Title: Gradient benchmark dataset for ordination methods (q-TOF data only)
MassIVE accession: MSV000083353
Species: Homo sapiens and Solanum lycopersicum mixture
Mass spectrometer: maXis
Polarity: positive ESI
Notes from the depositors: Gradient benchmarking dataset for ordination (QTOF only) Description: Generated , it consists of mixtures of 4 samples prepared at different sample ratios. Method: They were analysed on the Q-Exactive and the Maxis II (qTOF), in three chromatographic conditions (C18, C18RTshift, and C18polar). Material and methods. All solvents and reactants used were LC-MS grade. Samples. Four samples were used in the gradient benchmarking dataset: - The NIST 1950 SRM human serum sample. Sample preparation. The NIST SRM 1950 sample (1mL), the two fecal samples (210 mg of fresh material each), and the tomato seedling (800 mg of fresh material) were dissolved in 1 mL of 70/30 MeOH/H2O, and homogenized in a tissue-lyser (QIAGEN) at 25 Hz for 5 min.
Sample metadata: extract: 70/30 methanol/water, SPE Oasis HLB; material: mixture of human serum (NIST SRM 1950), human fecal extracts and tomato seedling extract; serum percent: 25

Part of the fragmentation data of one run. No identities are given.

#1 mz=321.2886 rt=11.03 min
{"peakList": [[95.0843, 100], [93.0694, 54], [109.1007, 49], [131.0819, 43], [133.0993, 42], [119.0855, 40], [107.0847, 39], [105.0684, 37], [121.0999, 36], [145.1014, 32], [135.1147, 31], [113.0577, 26], [117.0663, 17], [95.0471, 17], [149.1348, 17], [147.1148, 16], [303.2680, 15], [81.0322, 15], [159.1128, 15], [161.1324, 15], [81.0673, 14], [91.0507, 14], [123.1156, 13], [121.0614, 11], [87.0458, 11], [79.0532, 10], [94.0721, 9], [173.1291, 9], [109.0621, 8], [83.0467, 8], [148.1175, 8], [123.0799, 7], [201.1680, 7], [175.1526, 7], [108.0918, 7], [132.0862, 6]]}

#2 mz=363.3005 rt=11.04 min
{"peakList": [[145.1002, 100], [121.1002, 99], [285.2582, 68], [159.1157, 68], [93.0692, 66], [131.0838, 57], [105.0683, 50], [247.2421, 48], [119.0848, 47], [95.0839, 43], [107.0847, 42], [173.1337, 41], [133.1001, 40], [135.1147, 38], [117.0681, 28], [147.1160, 26], [109.0995, 26], [91.0537, 21], [187.1487, 20], [149.1328, 14], [122.1035, 13], [303.2623, 12], [121.0619, 12], [245.2276, 11], [143.0870, 11], [97.0635, 11], [97.0997, 10], [137.0946, 10], [243.2117, 10], [177.1282, 10], [130.0750, 9], [135.0796, 9], [286.2618, 9], [107.0487, 9], [110.1014, 9], [115.0523, 8]]}

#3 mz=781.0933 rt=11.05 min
{"peakList": [[403.2806, 100], [400.2730, 16], [404.2840, 14], [400.7750, 8], [210.1264, 5]]}

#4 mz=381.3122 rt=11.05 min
{"peakList": [[121.0992, 100], [145.0997, 66], [95.0840, 66], [93.0684, 53], [131.0840, 48], [285.2560, 45], [133.0998, 38], [135.1158, 36], [119.0840, 35], [105.0690, 34], [159.1142, 33], [321.2784, 33], [107.0843, 32], [109.0986, 31], [91.0532, 31], [117.0693, 30], [113.0576, 30], [149.1321, 29], [147.1140, 28], [247.2411, 27], [303.2655, 25], [173.1310, 24], [123.0789, 23], [187.1481, 21], [135.0782, 19], [123.1161, 19], [95.0473, 17], [175.1479, 15], [203.1816, 14], [137.0934, 14], [122.1034, 13], [161.1335, 12], [79.0526, 12], [286.2623, 12], [163.1496, 11], [189.1632, 11]]}

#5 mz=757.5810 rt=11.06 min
{"peakList": [[403.2814, 100], [404.2847, 23], [377.2644, 21], [184.0725, 11], [378.2682, 5]]}

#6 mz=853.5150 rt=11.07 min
{"peakList": [[437.2180, 100], [403.2812, 29], [439.2173, 29], [438.2198, 19], [349.2015, 18], [404.2886, 13], [374.1980, 12], [377.1970, 11], [283.0470, 9], [339.1056, 9], [351.2003, 9], [237.0771, 8], [341.1021, 8], [303.2652, 8], [213.0398, 7], [335.1892, 7], [416.2063, 7], [251.0975, 7], [269.0360, 7], [376.1992, 6], [440.2170, 6], [417.2147, 6], [297.0631, 6], [283.0175, 6], [375.1994, 5], [435.2104, 5], [340.1071, 5], [347.1776, 5], [223.0959, 5], [287.0394, 5], [367.1366, 5], [353.1252, 5], [419.2072, 5], [225.0547, 5], [229.0333, 4], [381.1569, 4]]}

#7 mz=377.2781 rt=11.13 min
{"peakList": [[113.0585, 100], [121.0636, 40], [295.2584, 35], [107.0790, 28], [125.0224, 24], [101.0203, 22], [189.0070, 20], [99.0773, 19], [145.0988, 18], [109.0568, 17], [225.0364, 17], [319.1966, 17]]}

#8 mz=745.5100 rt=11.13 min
{"peakList": [[307.2264, 100], [583.4337, 57], [259.2041, 56], [333.2411, 34], [584.4398, 28], [241.1937, 28], [147.1165, 21], [121.0993, 21], [308.2284, 21], [161.1327, 19], [175.1472, 16], [231.2104, 16], [145.1013, 12], [133.1011, 12], [213.1628, 10], [231.1750, 10], [187.1483, 10], [215.1786, 10], [309.2314, 10], [119.0850, 9], [159.1159, 9], [107.0848, 9], [335.2582, 9], [201.1638, 9], [189.1258, 8], [491.3881, 8], [135.1143, 7], [173.1325, 7], [95.0864, 7], [243.2127, 7], [149.1315, 7], [157.1006, 7], [233.1889, 7], [585.4397, 7], [199.1483, 7], [131.0844, 7]]}

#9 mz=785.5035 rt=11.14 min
{"peakList": [[491.2608, 100], [184.0742, 91], [492.2664, 39], [403.2796, 35], [535.2927, 23], [351.2229, 18], [335.2515, 15], [469.2686, 13], [317.2150, 13], [131.0848, 12], [121.0976, 12], [185.0456, 11], [429.2557, 11], [437.1836, 10], [147.1189, 10], [275.2035, 10], [161.1277, 10], [357.1664, 10], [307.2321, 9], [404.2754, 9], [243.0795, 9], [278.2556, 9], [536.2897, 9], [393.1089, 9], [783.5397, 8], [535.2407, 8], [333.2009, 7], [299.2066, 7], [97.1031, 7], [109.0966, 7], [529.3868, 7], [377.2595, 7], [259.1957, 7], [715.3616, 7], [411.2440, 6], [493.2438, 6]]}

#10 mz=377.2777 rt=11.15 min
{"peakList": [[113.0588, 100], [295.2645, 41], [95.0448, 19], [125.0202, 13], [370.2358, 11], [317.2398, 9], [369.2266, 8], [111.1087, 7], [352.2241, 7], [132.0051, 7], [114.0639, 6], [296.2644, 6], [93.0745, 6], [224.0351, 6], [318.2415, 6], [153.0012, 5], [237.0510, 5], [189.0059, 5], [277.2579, 5], [351.2287, 5], [122.0988, 5], [333.2094, 5], [356.1884, 5], [161.1294, 5], [216.9907, 5], [310.8394, 4], [342.1961, 4]]}

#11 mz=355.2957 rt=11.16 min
{"peakList": [[113.0584, 100], [95.0482, 46], [277.2521, 33], [295.2625, 16], [114.0628, 8], [278.2587, 7]]}

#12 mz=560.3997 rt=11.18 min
{"peakList": [[277.2522, 100], [295.2632, 27], [197.0474, 23], [113.0595, 18], [173.0103, 17], [278.2537, 17], [95.0493, 13], [183.0305, 11], [209.0841, 11], [309.1704, 10], [175.0049, 9], [187.0282, 8], [411.2050, 8], [387.1937, 7], [201.0440, 7], [211.0672, 6], [409.2066, 6], [385.2063, 5], [199.0397, 5], [311.1676, 5], [279.1617, 4], [211.0433, 4], [158.9968, 4], [229.0415, 4], [169.0194, 4]]}

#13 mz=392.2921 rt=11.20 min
{"peakList": [[136.0379, 100], [108.0435, 19], [374.2698, 13], [154.0495, 11], [137.0410, 8], [110.0581, 8]]}

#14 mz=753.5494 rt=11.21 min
{"peakList": [[377.2657, 100], [399.2502, 52], [378.2704, 19], [400.2485, 16], [125.0177, 5]]}

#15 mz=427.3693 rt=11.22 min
{"peakList": [[201.1641, 100], [189.1654, 100], [215.1795, 64], [161.1330, 62], [175.1468, 61], [187.1480, 52], [147.1169, 51], [159.1173, 49], [177.1628, 48], [409.3477, 45], [203.1791, 42], [133.0993, 40], [163.1475, 39], [119.0832, 39], [135.1154, 34], [173.1301, 25], [107.0832, 24], [109.0993, 23], [241.1918, 23], [185.1356, 22], [202.1659, 22], [410.3431, 22], [121.0982, 20], [145.1030, 20], [149.1295, 19], [269.2236, 19], [213.1700, 18], [191.1835, 16], [95.0830, 15], [105.0670, 15], [391.3350, 15], [97.0610, 15], [199.1485, 15], [229.1958, 14], [243.2147, 14], [204.1842, 14]]}

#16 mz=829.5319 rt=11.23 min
{"peakList": [[551.2845, 100], [519.2880, 53], [436.2368, 47], [507.4099, 41], [520.2991, 37], [235.2028, 35], [566.5532, 32], [437.2256, 31], [567.5563, 28], [313.2727, 28], [573.4854, 28], [747.4388, 25], [283.2729, 25], [552.2863, 25], [462.1638, 24], [508.4005, 23], [155.0650, 22]]}

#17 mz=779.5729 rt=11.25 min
{"peakList": [[403.2825, 100], [399.2478, 52], [404.2834, 31], [184.0733, 21], [400.2554, 21], [405.2891, 12], [499.3177, 5], [401.2732, 4]]}

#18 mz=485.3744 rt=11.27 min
{"peakList": [[483.3446, 100], [465.3357, 31], [466.3290, 22], [187.1561, 19], [123.1146, 18], [149.0929, 18], [150.9704, 17], [217.1977, 17], [241.1918, 16], [99.9883, 15], [226.0960, 15]]}

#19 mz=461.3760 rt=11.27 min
{"peakList": [[149.0954, 100], [165.0908, 70], [205.1212, 18], [150.0978, 16], [203.1046, 12], [191.1052, 11], [219.1369, 9], [177.0931, 7], [427.3547, 6], [233.1522, 6], [139.0756, 5], [217.1202, 5], [345.2790, 4], [163.1150, 4], [179.1060, 4], [245.1553, 4]]}

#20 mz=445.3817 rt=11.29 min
{"peakList": [[165.0904, 100], [149.0947, 89], [205.1223, 37], [191.1056, 29], [177.0909, 28], [203.1062, 19], [163.1124, 19], [231.1358, 13], [166.0944, 11], [219.1374, 11], [217.1202, 10], [201.1257, 10], [177.1255, 8], [175.1101, 7], [427.3602, 7], [179.1057, 6], [135.1128, 6], [150.0990, 6], [190.0947, 6], [151.0750, 6], [175.1444, 5], [187.1125, 5], [203.1430, 5], [193.1195, 5], [199.1156, 5], [107.0831, 4], [149.1300, 4], [163.1446, 4], [232.1481, 4], [189.1267, 4], [204.1100, 4]]}

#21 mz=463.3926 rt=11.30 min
{"peakList": [[165.0909, 100], [205.1216, 26], [191.1050, 19], [149.0953, 17], [177.0912, 15], [203.1061, 14], [427.3575, 13], [166.0942, 11], [163.1114, 9], [219.1376, 9], [231.1373, 9], [175.1096, 5], [203.1430, 5], [201.1262, 5], [217.1234, 5], [189.0907, 5], [206.1253, 4], [189.1274, 4]]}

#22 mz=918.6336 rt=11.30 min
{"peakList": [[490.2932, 100], [491.2987, 25], [337.2568, 25], [508.3071, 13], [319.2414, 11], [526.3227, 9], [357.2780, 8], [338.2570, 7], [227.1406, 7], [492.2934, 5], [527.3184, 5], [490.2408, 4], [509.3084, 4], [485.3636, 4], [865.5657, 4]]}

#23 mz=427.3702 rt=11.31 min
{"peakList": [[165.0905, 100], [191.1056, 19], [205.1225, 17], [177.0910, 17], [149.0947, 14], [166.0942, 12], [163.1109, 11], [203.1065, 11], [189.0912, 6], [175.1106, 6], [137.0955, 6], [189.1266, 4], [219.1367, 4]]}

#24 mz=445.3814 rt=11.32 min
{"peakList": [[165.0905, 100], [205.1212, 26], [149.0950, 20], [191.1052, 14], [177.0898, 14], [166.0937, 12], [203.1066, 12], [163.1109, 9], [175.1119, 7], [231.1357, 7], [189.0917, 6], [219.1363, 6], [137.0953, 6], [427.3524, 5], [187.1111, 5], [203.1409, 4]]}

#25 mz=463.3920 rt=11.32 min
{"peakList": [[165.0903, 100], [205.1214, 21], [191.1062, 17], [177.0905, 16], [203.1057, 13], [427.3557, 12], [149.0956, 12], [166.0936, 11], [163.1115, 10], [219.1382, 8], [231.1381, 8], [203.1429, 5], [217.1230, 5], [175.1109, 5], [137.0948, 5], [189.0900, 5], [189.1268, 5]]}

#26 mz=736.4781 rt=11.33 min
{"peakList": [[308.0904, 100], [179.0478, 80], [165.0902, 76], [233.0597, 37], [162.0219, 27], [309.0914, 15], [291.0624, 6], [184.0737, 6], [215.0547, 6], [428.3626, 6], [180.0527, 6], [205.1199, 6], [166.0939, 5], [181.0398, 5], [429.3759, 4]]}

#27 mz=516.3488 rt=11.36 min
{"peakList": [[178.0487, 100], [238.0695, 42], [134.0598, 29], [160.0374, 26], [196.0602, 18], [179.0532, 13], [132.0449, 8]]}

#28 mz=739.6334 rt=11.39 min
{"peakList": [[381.2971, 100], [382.2993, 34], [179.0477, 32], [308.0916, 31], [165.0889, 10], [233.0556, 9], [321.2729, 7], [181.0481, 5], [166.0962, 5], [335.2525, 5], [162.0182, 5]]}

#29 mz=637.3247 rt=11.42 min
{"peakList": [[581.2417, 100], [337.0224, 49], [525.1791, 45], [393.0860, 43], [582.2449, 35], [526.1837, 13], [147.1159, 9], [469.1178, 9], [394.0886, 7], [239.0456, 6], [583.2446, 5]]}

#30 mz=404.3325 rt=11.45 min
{"peakList": [[120.0788, 100], [166.0866, 17], [150.9577, 10], [117.9574, 6], [121.0640, 6], [137.9655, 5], [121.0787, 5], [135.9694, 5], [264.9315, 4], [247.2108, 4]]}

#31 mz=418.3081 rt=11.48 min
{"peakList": [[136.0389, 100], [152.0337, 39], [154.0488, 25], [108.0427, 21], [218.0786, 19], [232.0975, 15], [222.0785, 11], [180.0310, 11], [250.1075, 11], [204.0679, 11], [246.1166, 10], [400.2863, 10], [121.1011, 9], [264.1221, 9], [292.1493, 8], [274.1443, 8], [135.1148, 8], [236.0943, 8], [260.1282, 7], [278.1345, 6], [137.0388, 6], [306.1676, 5], [137.1367, 5], [138.0575, 5], [110.0584, 5], [237.0929, 5], [134.0226, 5], [155.0540, 4], [334.2035, 4], [206.0800, 4], [109.1015, 4]]}

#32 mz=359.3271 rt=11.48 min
{"peakList": [[95.0848, 100], [109.1002, 91], [97.1008, 22], [81.0685, 17], [110.1058, 14], [123.1149, 12], [281.2802, 9], [137.1302, 7], [282.2896, 7], [111.1152, 6], [209.0769, 6], [151.1469, 6], [96.0919, 6], [103.0406, 5], [93.0632, 5]]}

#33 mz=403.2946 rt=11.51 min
{"peakList": [[113.0563, 100], [120.0816, 88], [116.9732, 75], [148.9623, 62], [247.9299, 52], [125.0170, 48], [133.9759, 46], [239.1976, 42], [159.1211, 42], [179.9787, 42], [326.7871, 42], [397.9596, 40], [115.9477, 39], [153.9782, 35], [264.9257, 35], [154.9648, 33], [210.9192, 33], [330.9821, 32]]}

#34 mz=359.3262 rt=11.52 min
{"peakList": [[95.0841, 100], [109.0993, 81], [123.1157, 25], [281.2823, 15], [111.1149, 13], [81.0672, 12], [97.0990, 11], [96.0850, 10], [151.1462, 9], [137.1327, 7], [282.2912, 7], [135.1158, 5], [77.0356, 5], [110.1048, 5], [268.3021, 4]]}

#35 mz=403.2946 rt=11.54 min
{"peakList": [[137.0587, 100], [113.0604, 65], [125.0193, 42], [177.0928, 27], [138.0626, 25], [115.9644, 21], [117.9591, 18], [247.9292, 17], [133.9726, 14], [375.9645, 13], [119.0859, 13], [110.0686, 12], [114.0642, 11], [95.0498, 11], [116.9723, 10], [288.9228, 10], [148.9600, 10], [225.1818, 10], [265.9427, 10], [135.9643, 10], [178.0945, 9], [332.9357, 9], [191.1036, 8], [98.9749, 8], [239.2015, 8], [359.0557, 8], [135.1139, 7], [111.0453, 7], [204.9719, 7], [168.0061, 7], [109.1012, 7], [235.0394, 7], [294.9374, 7], [309.9450, 7], [269.9393, 7], [354.0046, 7]]}

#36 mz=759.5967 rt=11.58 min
{"peakList": [[184.0732, 100], [403.2809, 70], [379.2807, 27], [404.2835, 17], [380.2852, 6], [381.2944, 6]]}

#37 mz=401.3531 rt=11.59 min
{"peakList": [[137.0586, 100], [177.0901, 33], [191.1058, 12], [163.0748, 12], [138.0621, 8], [109.0634, 5]]}

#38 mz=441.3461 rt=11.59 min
{"peakList": [[158.0326, 100], [305.2797, 50], [306.2870, 13], [199.0730, 13], [160.0467, 10], [159.0379, 10], [176.0453, 5], [165.0910, 5], [200.0793, 5]]}

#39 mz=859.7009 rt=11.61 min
{"peakList": [[441.3323, 100], [440.3253, 51], [442.3367, 25], [857.6589, 17]]}

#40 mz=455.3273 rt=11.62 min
{"peakList": [[173.0208, 100], [174.0242, 9], [205.1196, 5], [305.2788, 4], [331.2135, 4], [437.3024, 4]]}
